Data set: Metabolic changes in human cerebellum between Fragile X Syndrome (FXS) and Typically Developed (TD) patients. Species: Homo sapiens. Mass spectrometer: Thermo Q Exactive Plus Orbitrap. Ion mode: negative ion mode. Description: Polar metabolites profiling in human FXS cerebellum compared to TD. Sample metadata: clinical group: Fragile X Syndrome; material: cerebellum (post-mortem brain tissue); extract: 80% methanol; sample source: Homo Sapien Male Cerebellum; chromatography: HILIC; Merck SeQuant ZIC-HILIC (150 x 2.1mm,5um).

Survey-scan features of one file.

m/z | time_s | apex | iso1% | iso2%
241.012 | 616 | 3.1e5 | - | -
80.964 | 618 | 2.2e5 | - | -
114.933 | 619 | 2.0e5 | - | -
259.022 | 619 | 3.2e5 | 7 | 3
90.932 | 620 | 3.5e5 | - | -
94.979 | 623 | 4.2e5 | - | -
89.023 | 625 | 5.1e5 | - | -
121.028 | 625 | 2.3e5 | - | -
403.009 | 625 | 3.2e5 | 21 | 4
285.073 | 625 | 3.2e5 | 11 | 2
303.084 | 626 | 1.4e6 | 12 | 2
106.040 | 626 | 4.4e5 | 6 | -
93.033 | 628 | 8.7e5 | - | -
129.091 | 628 | 5.1e5 | - | -
91.021 | 629 | 2.0e5 | - | -
146.024 | 631 | 2.3e5 | - | -
90.932 | 632 | 3.9e5 | - | -
166.053 | 634 | 4.5e5 | - | -
94.979 | 634 | 4.0e5 | - | -
116.927 | 635 | 4.4e6 | - | -
89.023 | 637 | 4.6e5 | - | -
259.022 | 640 | 8.6e5 | 9 | 3
129.091 | 641 | 4.7e5 | - | -
121.028 | 641 | 2.1e5 | - | -
89.023 | 642 | 4.4e5 | - | -
90.932 | 648 | 3.7e5 | - | -
94.979 | 650 | 4.1e5 | - | -
106.040 | 651 | 1.2e6 | 5 | -
107.035 | 651 | 4.4e5 | - | -
132.056 | 651 | 2.8e5 | - | -
109.039 | 651 | 2.4e5 | 6 | -
145.051 | 651 | 2.4e5 | - | -
134.894 | 653 | 2.6e5 | - | -
93.033 | 654 | 8.0e5 | - | -
89.023 | 654 | 4.8e5 | - | -
90.932 | 654 | 3.8e5 | - | -
146.024 | 659 | 2.2e5 | - | -
93.033 | 660 | 8.6e5 | - | -
129.091 | 660 | 4.9e5 | - | -
90.932 | 660 | 3.8e5 | - | -
94.979 | 661 | 4.0e5 | - | -
143.107 | 663 | 2.5e5 | - | -
216.853 | 664 | 4.3e5 | - | -
90.932 | 664 | 3.6e5 | - | -
96.959 | 666 | 1.2e6 | - | -
89.023 | 667 | 5.0e5 | 5 | 39
93.033 | 669 | 8.6e5 | - | -
129.091 | 669 | 4.8e5 | - | -
121.028 | 669 | 2.2e5 | - | -
90.932 | 670 | 3.9e5 | - | -
89.023 | 673 | 4.4e5 | - | -
96.968 | 675 | 3.6e5 | - | -
129.091 | 676 | 5.3e5 | - | -
121.028 | 678 | 2.0e5 | - | -
94.979 | 679 | 4.1e5 | - | -
114.933 | 682 | 2.3e5 | - | -
90.932 | 683 | 4.5e5 | - | -
107.035 | 683 | 2.4e5 | - | -
106.040 | 685 | 7.1e5 | - | -
166.053 | 685 | 5.0e5 | - | -
109.039 | 685 | 2.4e5 | - | -
129.091 | 686 | 5.2e5 | - | -
89.023 | 686 | 4.8e5 | - | -
121.028 | 686 | 2.3e5 | - | -
91.021 | 689 | 2.1e5 | - | -
93.033 | 691 | 8.8e5 | - | -
106.040 | 695 | 1.0e6 | 6 | -
89.023 | 695 | 4.6e5 | - | -
107.035 | 695 | 3.4e5 | - | -
109.039 | 695 | 2.7e5 | - | -
145.051 | 695 | 2.0e5 | - | -
132.056 | 695 | 2.0e5 | - | -
129.091 | 697 | 5.1e5 | - | -
146.024 | 698 | 2.2e5 | 12 | -
166.053 | 699 | 5.0e5 | - | -
90.932 | 699 | 4.3e5 | - | -
121.028 | 701 | 2.3e5 | - | -
114.933 | 702 | 2.4e5 | - | -
146.965 | 702 | 2.1e5 | - | -
91.021 | 704 | 2.0e5 | - | -
106.040 | 705 | 6.6e5 | - | -
90.932 | 705 | 4.3e5 | - | -
89.023 | 708 | 4.7e5 | - | -
94.979 | 710 | 3.8e5 | - | -
166.053 | 713 | 4.9e5 | - | -
129.091 | 715 | 5.6e5 | - | -
89.023 | 717 | 4.7e5 | - | -
129.091 | 720 | 5.3e5 | - | -
143.107 | 720 | 2.8e5 | - | -
146.024 | 721 | 2.1e5 | - | -
146.965 | 721 | 2.1e5 | - | -
166.053 | 723 | 4.9e5 | - | -
89.023 | 723 | 4.4e5 | - | -
94.979 | 723 | 3.6e5 | - | -
121.028 | 724 | 2.2e5 | - | -
96.968 | 727 | 2.3e5 | - | -
129.091 | 728 | 5.6e5 | - | -
90.932 | 728 | 4.6e5 | - | -
93.033 | 730 | 8.6e5 | - | -
106.040 | 730 | 6.7e5 | - | -
109.039 | 730 | 2.5e5 | - | -
106.040 | 734 | 5.4e5 | - | -
115.075 | 737 | 4.7e5 | - | -
106.040 | 743 | 7.0e5 | 7 | -
107.035 | 743 | 2.8e5 | - | -
121.028 | 743 | 2.3e5 | 11 | -
114.933 | 744 | 2.0e5 | - | -
93.033 | 746 | 8.6e5 | - | -
94.979 | 746 | 3.7e5 | - | -
145.097 | 747 | 2.5e5 | 8 | -
91.021 | 747 | 2.2e5 | - | -
106.040 | 749 | 7.5e5 | - | -
90.932 | 750 | 4.2e5 | - | -
94.979 | 750 | 3.6e5 | - | -
129.091 | 753 | 5.9e5 | - | -
166.053 | 753 | 4.8e5 | - | -
89.023 | 753 | 4.4e5 | - | -
94.979 | 756 | 3.6e5 | - | -
132.056 | 756 | 2.5e5 | - | -
145.051 | 756 | 2.4e5 | - | -
80.964 | 756 | 2.1e5 | - | -
106.040 | 759 | 3.6e5 | - | -
121.028 | 759 | 2.1e5 | - | -
166.053 | 760 | 4.9e5 | - | -
93.033 | 762 | 8.8e5 | - | -
90.932 | 762 | 4.3e5 | - | -
106.040 | 765 | 6.1e5 | - | -
114.933 | 765 | 2.1e5 | - | -
90.932 | 766 | 4.1e5 | - | -
93.033 | 768 | 8.9e5 | - | -
129.091 | 768 | 5.8e5 | - | -
166.053 | 768 | 4.8e5 | - | -
94.979 | 768 | 3.9e5 | - | -
91.021 | 768 | 2.3e5 | - | -
320.063 | 769 | 2.3e5 | 15 | 1
90.932 | 772 | 4.1e5 | - | -
121.028 | 774 | 2.2e5 | - | -
89.023 | 776 | 4.8e5 | - | -
146.024 | 776 | 2.2e5 | - | -
106.040 | 778 | 1.3e6 | - | -
93.033 | 778 | 8.8e5 | - | -
107.035 | 778 | 5.0e5 | - | -
166.053 | 778 | 4.7e5 | - | -
145.051 | 778 | 2.8e5 | - | -
132.056 | 778 | 2.6e5 | - | -
83.024 | 778 | 2.6e5 | - | -
173.104 | 779 | 1.1e6 | 7 | -
94.979 | 779 | 3.8e5 | - | -
146.024 | 782 | 2.1e5 | - | -
89.023 | 787 | 4.0e5 | - | -
121.028 | 787 | 2.1e5 | - | -
90.932 | 788 | 4.4e5 | - | -
106.040 | 789 | 1.3e6 | - | -
132.056 | 789 | 3.0e5 | - | -
93.033 | 791 | 8.8e5 | - | -
129.091 | 794 | 5.6e5 | - | -
121.028 | 794 | 2.2e5 | - | -
93.033 | 795 | 8.4e5 | - | -
106.040 | 795 | 6.8e5 | - | -
143.107 | 795 | 2.9e5 | - | -
91.021 | 795 | 2.2e5 | - | -
90.932 | 797 | 4.7e5 | - | -
94.979 | 797 | 3.5e5 | - | -
89.023 | 798 | 4.7e5 | - | -
145.051 | 800 | 2.6e5 | - | -
80.964 | 800 | 2.0e5 | - | -
106.040 | 807 | 1.4e6 | - | -
129.091 | 807 | 5.8e5 | - | -
89.023 | 807 | 4.4e5 | 5 | 51
109.039 | 807 | 4.0e5 | - | -
145.051 | 807 | 3.6e5 | - | -
148.051 | 807 | 2.5e5 | - | -
131.035 | 807 | 2.0e5 | - | -
115.075 | 808 | 4.9e5 | - | -
129.091 | 810 | 5.2e5 | - | -
94.979 | 810 | 3.5e5 | - | -
107.035 | 810 | 3.4e5 | - | -
143.107 | 810 | 2.9e5 | - | -
166.053 | 811 | 5.3e5 | - | -
121.028 | 811 | 2.5e5 | - | -
146.024 | 811 | 2.3e5 | - | -
114.933 | 811 | 2.1e5 | - | -
93.033 | 814 | 8.5e5 | - | -
89.023 | 816 | 4.6e5 | - | -
93.033 | 819 | 8.5e5 | - | -
90.932 | 819 | 4.3e5 | - | -
106.040 | 820 | 1.2e6 | - | -
166.053 | 820 | 5.1e5 | - | -
94.979 | 821 | 3.6e5 | - | -
114.933 | 821 | 2.1e5 | - | -
107.035 | 824 | 5.6e5 | - | -
145.051 | 824 | 3.0e5 | - | -
143.107 | 824 | 3.0e5 | - | -
91.021 | 824 | 2.2e5 | - | -
80.964 | 827 | 2.1e5 | - | -
93.033 | 832 | 9.1e5 | - | -
129.091 | 832 | 5.7e5 | - | -
107.035 | 836 | 3.2e5 | - | -
121.028 | 836 | 2.1e5 | - | -
106.040 | 837 | 9.5e5 | - | -
89.023 | 843 | 4.6e5 | - | -
90.932 | 843 | 4.4e5 | - | -
107.035 | 845 | 4.6e5 | - | -
91.021 | 845 | 2.4e5 | - | -
106.040 | 846 | 1.2e6 | 7 | -
115.075 | 846 | 4.9e5 | - | -
145.051 | 846 | 2.9e5 | - | -
132.056 | 846 | 2.9e5 | - | -
83.024 | 846 | 2.6e5 | - | -
148.051 | 846 | 2.2e5 | - | -
114.933 | 849 | 2.0e5 | - | -
90.932 | 852 | 4.6e5 | - | -
146.024 | 852 | 2.3e5 | 9 | -
94.979 | 856 | 3.4e5 | - | -
114.933 | 856 | 2.2e5 | - | -
91.021 | 856 | 2.2e5 | - | -
93.033 | 858 | 8.6e5 | - | -
129.091 | 858 | 6.0e5 | - | -
89.023 | 858 | 4.1e5 | - | -
121.028 | 859 | 2.4e5 | - | -
146.024 | 862 | 2.2e5 | - | -
106.040 | 864 | 1.3e6 | - | -
132.056 | 864 | 2.8e5 | 10 | -
94.979 | 868 | 3.6e5 | - | -
93.033 | 869 | 8.6e5 | - | -
166.053 | 869 | 5.6e5 | - | -
129.091 | 875 | 5.7e5 | - | -
90.932 | 875 | 4.3e5 | - | -
166.053 | 878 | 5.2e5 | - | -
93.033 | 880 | 8.5e5 | - | -
89.023 | 880 | 4.6e5 | - | -
106.040 | 881 | 9.9e5 | - | -
107.035 | 881 | 3.9e5 | - | -
146.024 | 881 | 2.2e5 | - | -
90.932 | 885 | 3.9e5 | - | -
94.979 | 885 | 3.5e5 | - | -
93.033 | 893 | 8.5e5 | - | -
94.979 | 893 | 3.4e5 | - | -
107.035 | 894 | 6.4e5 | - | -
145.051 | 894 | 3.4e5 | - | -
122.035 | 894 | 2.2e5 | - | -
129.091 | 897 | 5.9e5 | - | -
115.075 | 897 | 5.1e5 | - | -
106.040 | 900 | 1.5e6 | - | -
148.051 | 900 | 2.4e5 | - | -
146.024 | 900 | 2.1e5 | - | -
166.053 | 903 | 5.3e5 | - | -
90.932 | 903 | 4.4e5 | - | -
114.933 | 903 | 2.0e5 | - | -
129.091 | 904 | 5.9e5 | - | -
94.979 | 904 | 3.6e5 | - | -
93.033 | 907 | 8.6e5 | - | -
106.040 | 909 | 1.0e6 | - | -
94.979 | 909 | 3.4e5 | - | -
90.932 | 911 | 4.3e5 | - | -
93.033 | 913 | 8.7e5 | - | -
94.979 | 917 | 3.4e5 | - | -
106.040 | 920 | 1.5e6 | - | -
109.040 | 920 | 5.0e5 | - | -
90.932 | 920 | 4.3e5 | - | -
132.056 | 920 | 3.6e5 | - | -
148.051 | 920 | 2.6e5 | - | -
146.024 | 920 | 2.2e5 | - | -
131.035 | 920 | 2.2e5 | - | -
94.979 | 922 | 3.4e5 | - | -
121.028 | 922 | 2.3e5 | - | -
94.992 | 925 | 2.0e5 | - | -
121.028 | 927 | 2.3e5 | - | -
166.053 | 929 | 5.3e5 | - | -
94.979 | 929 | 3.5e5 | - | -
90.932 | 930 | 3.9e5 | - | -
134.894 | 932 | 2.2e5 | - | -
90.932 | 935 | 4.1e5 | - | -
94.979 | 936 | 3.4e5 | 8 | -
129.091 | 938 | 5.9e5 | - | -
115.075 | 939 | 5.3e5 | - | -
107.035 | 939 | 5.2e5 | 4 | -
89.023 | 939 | 4.2e5 | - | -
83.024 | 939 | 3.2e5 | - | -
106.040 | 941 | 1.4e6 | - | -
122.035 | 941 | 2.3e5 | - | -
94.992 | 943 | 2.2e5 | - | -
91.021 | 945 | 2.5e5 | - | -
90.932 | 946 | 4.1e5 | - | -
107.035 | 951 | 5.9e5 | - | -
131.035 | 951 | 2.0e5 | - | -
129.091 | 952 | 6.0e5 | - | -
90.932 | 955 | 4.2e5 | - | -
94.979 | 955 | 3.4e5 | - | -
106.040 | 956 | 1.3e6 | - | -
93.033 | 956 | 8.0e5 | - | -
107.035 | 956 | 5.3e5 | - | -
89.023 | 959 | 4.2e5 | - | -
100.984 | 959 | 2.1e5 | - | -
121.028 | 961 | 2.1e5 | - | -
94.979 | 962 | 3.4e5 | - | -
129.091 | 964 | 6.5e5 | - | -
90.932 | 965 | 3.7e5 | - | -
166.053 | 967 | 4.9e5 | - | -
89.023 | 967 | 4.3e5 | - | -
129.091 | 970 | 6.0e5 | - | -
90.932 | 971 | 3.5e5 | - | -
93.033 | 972 | 7.9e5 | - | -
106.040 | 975 | 1.9e6 | - | -
122.035 | 975 | 2.8e5 | - | -
131.035 | 975 | 2.3e5 | - | -
93.033 | 977 | 8.7e5 | - | -
107.035 | 977 | 6.6e5 | - | -
91.029 | 977 | 2.2e5 | - | -
115.075 | 981 | 5.2e5 | - | -
94.979 | 981 | 3.4e5 | - | -
93.033 | 984 | 8.0e5 | - | -
100.984 | 984 | 4.1e5 | - | -
131.035 | 984 | 2.2e5 | - | -
